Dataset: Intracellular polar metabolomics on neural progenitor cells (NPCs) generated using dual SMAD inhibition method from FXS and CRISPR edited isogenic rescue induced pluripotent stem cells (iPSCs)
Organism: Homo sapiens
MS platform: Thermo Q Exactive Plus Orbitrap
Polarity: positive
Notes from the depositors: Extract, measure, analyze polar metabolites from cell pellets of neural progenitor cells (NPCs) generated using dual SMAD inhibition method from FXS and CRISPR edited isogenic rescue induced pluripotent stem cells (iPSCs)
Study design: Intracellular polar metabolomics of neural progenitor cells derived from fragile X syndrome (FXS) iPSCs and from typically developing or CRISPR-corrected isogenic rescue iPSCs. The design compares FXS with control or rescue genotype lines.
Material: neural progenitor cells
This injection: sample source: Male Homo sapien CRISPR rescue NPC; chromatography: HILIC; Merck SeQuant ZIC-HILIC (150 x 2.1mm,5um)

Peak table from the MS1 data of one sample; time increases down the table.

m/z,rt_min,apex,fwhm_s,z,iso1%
181.026,2.64,3.9e5,11,-,-
333.168,2.64,8.4e4,14,-,-
132.066,2.66,8.9e4,10,-,-
247.166,2.71,4.4e5,29,-,-
138.091,2.71,2.4e5,16,-,-
186.058,2.73,2.7e5,30,-,-
284.178,2.73,1.7e5,67,-,-
477.310,2.73,1.5e5,47,-,-
368.352,2.73,7.8e4,24,-,-
168.123,2.78,9.7e4,14,-,-
511.215,2.78,9.4e4,55,-,-
119.085,2.78,9.1e4,23,-,-
116.107,2.78,8.9e4,30,-,-
122.077,2.78,7.6e4,68,-,-
143.081,2.80,3.6e5,29,-,-
332.331,2.80,2.1e5,29,-,-
209.092,2.80,7.1e4,13,-,-
151.096,2.83,6.1e5,17,-,-
453.209,2.83,5.5e5,67,1,24
298.186,2.83,4.0e5,73,-,-
541.262,2.83,3.1e5,70,1,25
349.183,2.83,2.5e5,59,-,-
437.235,2.83,1.1e5,40,-,-
373.226,2.83,1.1e5,59,-,-
177.112,2.83,9.8e4,101,-,-
236.114,2.83,8.5e4,29,-,-
386.202,2.83,7.4e4,22,-,-
175.144,2.83,7.3e4,12,-,-
586.291,2.83,6.7e4,9,-,-
328.196,2.85,6.4e5,63,1,16
305.157,2.85,5.1e5,75,-,-
497.235,2.85,4.8e5,60,1,20
327.201,2.85,4.7e5,63,-,-
284.170,2.85,4.6e5,70,-,-
342.212,2.85,4.0e5,65,-,-
358.207,2.85,3.4e5,63,-,-
393.151,2.85,2.9e5,65,-,-
349.125,2.85,2.6e5,73,-,-
267.144,2.85,2.3e5,63,-,-
437.178,2.85,2.2e5,62,-,-
256.175,2.85,2.2e5,80,-,-
281.116,2.85,1.9e5,40,-,-
371.227,2.85,1.8e5,44,-,-
423.162,2.85,1.6e5,43,-,-
393.209,2.85,1.5e5,63,-,-
171.185,2.85,1.4e5,36,-,-
384.222,2.85,1.2e5,43,-,-
451.193,2.85,1.2e5,65,-,-
467.188,2.85,1.1e5,79,-,-
400.217,2.85,9.6e4,24,-,-
312.165,2.85,9.3e4,40,-,-
565.362,2.85,9.0e4,23,-,-
798.539,2.85,8.2e4,10,-,-
383.217,2.85,6.0e4,6,-,-
127.039,2.85,5.8e4,10,-,-
130.086,2.88,3.3e5,68,-,-
311.170,2.88,1.4e5,46,-,-
341.180,2.88,1.0e5,50,-,-
202.107,2.88,7.4e4,27,-,-
206.139,2.90,6.1e5,19,1,14
249.144,2.90,7.3e4,65,-,-
158.154,2.92,2.5e5,185,-,-
363.141,2.92,1.6e5,63,-,-
275.089,2.92,1.5e5,45,-,-
304.299,2.92,1.0e5,33,-,-
356.191,2.92,8.7e4,60,-,-
118.090,2.92,7.2e4,32,-,-
343.215,2.92,7.1e4,14,-,-
335.110,2.95,2.2e5,80,-,-
87.044,2.95,1.9e5,102,-,-
379.136,2.95,1.8e5,76,-,-
322.134,2.95,1.1e5,85,-,-
428.249,2.95,9.9e4,45,-,-
340.196,2.95,9.5e4,16,-,-
177.095,2.95,7.4e4,40,-,-
630.618,2.95,7.3e4,12,-,-
122.086,2.95,7.2e4,19,-,-
299.189,2.95,6.6e4,14,-,-
235.111,3.00,4.9e5,52,-,-
178.114,3.00,1.6e5,34,-,-
365.207,3.00,1.0e5,88,-,-
207.017,3.00,9.3e4,108,-,-
146.117,3.00,5.6e4,19,-,-
279.102,3.00,5.6e4,14,-,-
261.130,3.02,4.7e5,86,-,-
345.231,3.02,2.2e5,69,-,-
410.186,3.02,1.6e5,57,-,-
175.096,3.02,1.3e5,69,-,-
140.070,3.02,1.1e5,65,-,-
119.085,3.02,7.9e4,24,-,-
225.123,3.02,5.4e4,10,-,-
150.103,3.04,7.6e4,32,-,-
177.102,3.04,6.7e4,33,-,-
223.154,3.04,6.6e4,34,-,-
237.036,3.07,3.7e5,24,-,-
263.081,3.07,8.0e4,90,-,-
208.154,3.07,7.6e4,14,-,-
150.058,3.07,7.6e4,29,-,-
148.116,3.07,6.7e4,16,-,-
333.168,3.07,5.4e4,12,-,-
192.069,3.09,2.0e5,30,-,-
186.221,3.09,8.5e4,17,-,-
89.071,3.09,7.4e4,11,-,-
430.228,3.09,6.9e4,23,-,-
122.086,3.09,6.9e4,9,-,-
254.159,3.12,1.8e5,86,-,-
202.053,3.12,1.2e5,24,-,-
363.162,3.12,7.0e4,36,-,-
114.128,3.14,7.8e4,24,-,-
190.097,3.14,6.8e4,29,-,-
319.115,3.16,2.0e5,55,-,-
150.128,3.16,1.4e5,49,-,-
72.045,3.16,7.6e4,13,-,-
636.379,3.16,5.6e4,14,-,-
277.104,3.19,6.3e5,106,-,-
355.063,3.19,2.6e5,16,1,26
259.115,3.19,1.1e5,75,-,-
211.180,3.19,6.3e4,17,-,-
255.243,3.19,6.0e4,24,-,-
314.180,3.21,2.7e5,65,-,-
761.391,3.21,1.2e5,27,-,-
303.141,3.21,1.1e5,83,-,-
124.052,3.21,8.5e4,17,-,-
127.050,3.21,8.1e4,43,-,-
240.143,3.21,8.1e4,138,-,-
178.107,3.21,7.5e4,13,-,-
127.039,3.21,7.5e4,14,-,-
176.118,3.21,6.7e4,11,-,-
200.092,3.21,6.6e4,17,-,-
368.352,3.21,5.8e4,26,-,-
297.154,3.24,2.1e5,52,-,-
289.125,3.24,1.8e5,45,-,-
326.180,3.24,1.3e5,49,-,-
342.175,3.24,8.5e4,53,-,-
250.987,3.24,8.5e4,85,-,-
204.123,3.24,8.1e4,17,-,-
115.050,3.24,7.3e4,23,-,-
167.118,3.24,6.3e4,24,-,-
377.178,3.26,8.0e4,36,-,-
148.087,3.26,7.5e4,20,-,-
386.201,3.26,7.3e4,27,-,-
283.074,3.26,5.9e4,17,-,-
170.092,3.28,2.7e5,14,-,-
278.247,3.28,8.2e4,22,-,-
163.112,3.28,8.0e4,62,-,-
97.040,3.28,7.0e4,14,-,-
144.065,3.31,4.1e5,49,-,-
178.114,3.31,2.5e5,30,-,-
333.152,3.31,1.4e5,57,-,-
142.123,3.31,8.6e4,33,-,-
435.164,3.31,7.8e4,29,-,-
283.122,3.31,7.4e4,26,-,-
122.096,3.31,5.9e4,14,-,-
167.093,3.33,5.9e5,19,1,10
148.097,3.33,4.4e5,183,-,-
223.117,3.33,1.6e5,98,-,-
172.097,3.33,1.4e5,39,-,-
219.122,3.33,1.4e5,68,-,-
160.076,3.33,1.2e5,56,-,-
405.199,3.33,7.8e4,100,-,-
184.097,3.33,7.6e4,36,-,-
143.039,3.33,5.8e4,30,-,-
174.112,3.33,5.5e4,22,-,-
119.049,3.36,2.7e5,53,-,-
179.119,3.36,1.6e5,34,-,-
122.086,3.36,8.6e4,14,-,-
112.076,3.36,7.9e4,59,-,-
119.085,3.36,7.7e4,13,-,-
261.121,3.36,6.4e4,11,-,-
214.099,3.36,6.0e4,30,-,-
120.091,3.36,5.3e4,10,-,-
275.110,3.38,1.4e5,52,-,-
196.133,3.38,1.3e5,56,-,-
118.091,3.38,1.0e5,42,-,-
143.118,3.38,8.6e4,30,-,-
235.118,3.38,8.0e4,47,-,-
182.092,3.38,7.5e4,23,-,-
85.011,3.38,7.4e4,9,-,-
121.076,3.38,5.8e4,9,-,-
164.067,3.38,5.8e4,9,-,-
178.131,3.40,3.1e5,46,-,-
178.133,3.40,2.1e5,83,-,-
176.038,3.40,2.0e5,39,-,-
278.108,3.40,8.2e4,24,-,-
106.053,3.40,7.2e4,55,-,-
310.114,3.40,6.6e4,59,-,-
120.081,3.40,5.6e4,20,-,-
146.980,3.43,4.7e5,143,-,-
187.126,3.43,3.3e5,192,1,20
178.129,3.43,2.2e5,65,-,-
170.117,3.43,2.0e5,26,-,-
188.092,3.43,1.2e5,128,-,-
546.487,3.43,9.1e4,82,-,-
340.196,3.43,8.4e4,32,-,-
127.039,3.43,7.6e4,11,-,-
161.092,3.43,7.5e4,14,-,-
339.373,3.43,6.9e4,34,-,-
193.108,3.43,6.7e4,17,-,-
73.085,3.43,5.1e4,9,-,-
203.139,3.45,1.3e5,46,-,-
245.099,3.45,9.2e4,22,-,-
103.087,3.45,6.1e4,10,-,-
128.082,3.45,5.7e4,14,-,-
206.067,3.45,5.0e4,13,-,-
205.064,3.48,1.1e5,34,-,-
259.129,3.48,8.3e4,23,-,-
182.081,3.48,5.9e4,24,-,-
126.091,3.50,6.9e4,10,-,-
221.095,3.52,2.0e5,27,-,-
129.066,3.55,1.4e5,145,-,-
118.083,3.55,8.4e4,26,-,-
89.071,3.55,7.4e4,20,-,-
209.092,3.55,7.1e4,16,-,-
251.139,3.57,4.2e5,24,-,-
111.044,3.57,7.1e4,32,-,-
235.080,3.57,7.0e4,37,-,-
102.128,3.59,4.2e5,62,-,-
253.128,3.59,3.0e5,66,-,-
177.139,3.59,8.7e4,59,-,-
185.128,3.59,7.2e4,46,-,-
96.064,3.59,6.4e4,14,-,-
217.104,3.62,2.9e5,43,-,-
305.099,3.62,2.6e5,68,-,-
178.116,3.62,2.2e5,24,-,-
291.084,3.62,2.1e5,73,-,-
240.152,3.62,1.9e5,83,-,-
105.045,3.62,1.3e5,179,-,-
261.073,3.62,1.0e5,73,-,-
760.460,3.62,7.5e4,14,-,-
121.076,3.62,6.2e4,11,-,-
164.118,3.62,5.9e4,20,-,-
206.081,3.62,5.4e4,11,-,-
121.040,3.64,4.6e5,16,-,-
139.050,3.64,3.8e5,32,-,-
218.102,3.64,2.8e5,193,-,-
270.154,3.64,1.4e5,46,-,-
335.130,3.64,1.3e5,43,-,-
118.091,3.64,9.6e4,29,-,-
200.092,3.64,9.4e4,14,-,-
209.096,3.64,8.8e4,13,-,-
278.108,3.64,7.1e4,29,-,-
207.123,3.64,6.0e4,20,-,-
139.098,3.64,5.8e4,24,-,-
158.117,3.64,5.4e4,20,-,-
244.154,3.67,1.3e5,23,-,-
158.173,3.67,9.6e4,20,-,-
149.128,3.67,8.9e4,109,-,-
759.572,3.67,6.6e4,13,-,-
326.207,3.69,1.9e5,55,-,-
273.070,3.69,1.6e5,26,-,-
228.232,3.69,1.4e5,175,-,-
694.421,3.69,8.0e4,27,-,-
197.128,3.69,8.0e4,33,-,-
210.079,3.69,7.7e4,17,-,-
156.077,3.69,5.0e4,11,-,-
124.076,3.71,4.2e5,19,-,-
171.078,3.71,2.5e5,13,-,-
145.097,3.71,2.1e5,185,-,-
106.065,3.71,7.3e4,19,-,-
177.095,3.71,7.3e4,49,-,-
206.102,3.71,6.8e4,65,-,-
225.123,3.71,6.2e4,33,-,-
195.076,3.71,6.2e4,22,-,-
193.002,3.71,5.5e4,19,-,-
157.170,3.74,6.3e5,30,-,-
146.027,3.74,5.1e5,23,-,-
108.045,3.74,7.9e4,43,-,-
191.092,3.74,7.0e4,43,-,-
240.113,3.74,6.7e4,16,-,-
187.144,3.76,6.6e4,16,-,-
229.154,3.79,1.3e5,85,-,-
222.112,3.79,9.3e4,65,-,-
227.085,3.79,8.5e4,13,-,-
182.048,3.79,8.1e4,39,-,-
332.331,3.79,7.9e4,10,-,-
550.628,3.79,7.2e4,77,-,-
177.066,3.79,7.1e4,30,-,-
198.079,3.81,3.6e5,175,-,-
113.071,3.81,3.5e5,147,-,-
233.078,3.81,2.9e5,100,-,-
319.136,3.81,1.4e5,13,-,-
178.072,3.81,1.2e5,117,-,-
368.424,3.81,1.2e5,133,-,-
383.217,3.81,1.1e5,146,-,-
146.117,3.81,1.1e5,45,-,-
490.285,3.81,8.6e4,32,-,-
162.076,3.81,8.3e4,106,-,-
313.175,3.81,7.3e4,44,-,-
255.243,3.81,6.9e4,10,-,-
511.215,3.83,6.7e4,13,-,-
236.035,3.86,1.6e5,148,-,-
122.060,3.86,1.0e5,24,-,-
233.150,3.86,9.6e4,30,-,-
137.107,3.86,5.9e4,14,-,-
312.165,3.88,7.2e4,29,-,-
151.061,3.91,1.9e5,30,-,-
277.199,3.91,1.8e5,89,-,-
128.954,3.91,1.6e5,63,-,-
179.081,3.91,1.0e5,117,-,-
128.082,3.91,6.5e4,17,-,-
171.138,3.91,6.2e4,13,-,-
223.154,3.91,5.9e4,29,-,-
131.070,3.91,5.0e4,10,-,-
102.128,3.93,5.1e5,114,-,-
232.165,3.93,1.3e5,14,-,-
118.090,3.93,1.1e5,39,-,-
89.071,3.93,8.6e4,20,-,-
186.076,3.93,8.5e4,40,-,-
111.044,3.93,7.4e4,32,-,-
122.086,3.93,6.2e4,13,-,-
98.072,3.95,5.4e5,142,-,-
209.102,3.95,3.0e5,34,-,-
185.092,3.95,1.9e5,116,-,-
233.151,3.95,1.1e5,19,-,-
340.197,3.95,1.0e5,40,-,-
223.165,3.95,7.5e4,17,-,-
339.373,3.95,7.2e4,23,-,-
91.095,3.95,6.1e4,9,-,-
400.243,3.95,5.8e4,10,-,-
94.065,3.98,1.1e5,159,-,-
180.088,3.98,9.2e4,80,-,-
119.060,3.98,6.5e4,13,-,-
128.107,3.98,6.2e4,23,-,-
158.096,4.00,1.7e5,180,-,-
172.042,4.00,1.4e5,46,-,-
173.081,4.00,8.8e4,19,-,-
164.082,4.00,8.4e4,24,-,-
122.096,4.00,6.8e4,19,-,-
139.098,4.00,6.5e4,9,-,-
181.108,4.00,5.9e4,10,-,-
279.102,4.00,5.8e4,19,-,-
135.092,4.00,4.6e4,16,-,-
85.029,4.03,2.0e5,24,-,-
125.082,4.03,1.7e5,146,-,-
232.142,4.03,1.7e5,22,-,-
232.145,4.03,1.3e5,22,-,-
167.101,4.03,6.8e4,44,-,-
143.039,4.03,6.5e4,17,-,-
333.152,4.03,6.1e4,13,-,-
232.138,4.03,6.0e4,16,-,-
144.102,4.05,4.2e5,26,-,-
150.077,4.05,3.2e5,26,-,-
131.162,4.05,1.3e5,168,-,-
371.227,4.05,8.0e4,16,-,-
127.039,4.05,7.9e4,46,-,-
73.085,4.05,7.3e4,13,-,-
393.209,4.05,6.9e4,17,-,-
122.077,4.05,6.3e4,27,-,-
117.066,4.05,5.9e4,12,-,-
207.088,4.05,4.9e4,9,-,-
172.152,4.07,2.4e5,192,-,-
150.102,4.07,1.1e5,112,-,-
269.160,4.10,1.4e5,29,-,-
232.118,4.10,8.2e4,16,-,-
210.133,4.10,4.8e4,9,-,-
279.159,4.12,1.1e5,172,-,-
400.243,4.12,7.6e4,9,-,-
255.243,4.12,6.9e4,19,-,-
231.079,4.15,7.8e4,17,-,-
138.091,4.15,7.0e4,10,-,-
144.138,4.15,6.9e4,17,-,-
135.055,4.15,5.7e4,10,-,-
227.139,4.15,5.3e4,9,-,-
156.065,4.15,5.2e4,10,-,-
477.309,4.15,5.2e4,10,-,-
74.061,4.17,4.0e5,32,-,-
189.123,4.17,1.8e5,76,-,-
247.057,4.17,1.6e5,100,-,-
231.084,4.17,1.2e5,105,-,-
430.264,4.17,8.8e4,10,-,-
168.149,4.17,7.8e4,46,-,-
136.067,4.17,6.5e4,9,-,-
175.086,4.17,5.7e4,9,-,-
179.064,4.19,1.5e5,175,-,-
227.102,4.19,8.5e4,43,-,-
178.097,4.19,7.9e4,30,-,-
257.149,4.19,6.9e4,39,-,-
75.056,4.19,6.5e4,24,-,-
245.113,4.19,5.5e4,16,-,-
435.164,4.19,4.6e4,9,-,-
219.134,4.22,1.0e5,32,-,-
222.116,4.22,1.0e5,29,-,-
195.088,4.22,7.5e4,20,-,-
187.144,4.22,7.3e4,20,-,-
136.076,4.22,6.2e4,16,-,-
148.043,4.24,2.4e5,16,-,-
177.991,4.24,1.0e5,10,-,-
88.040,4.24,7.0e4,10,-,-
191.048,4.27,2.8e5,21,-,-
81.045,4.27,2.8e5,200,-,-
100.022,4.27,9.1e4,9,-,-
206.117,4.27,7.7e4,67,-,-
428.275,4.27,7.2e4,10,-,-
148.116,4.27,7.1e4,53,-,-
127.050,4.27,7.0e4,42,-,-
147.055,4.27,5.9e4,20,-,-
99.056,4.29,1.8e5,179,-,-
169.072,4.29,1.5e5,105,-,-
237.123,4.29,1.2e5,30,-,-
257.113,4.29,8.6e4,30,-,-
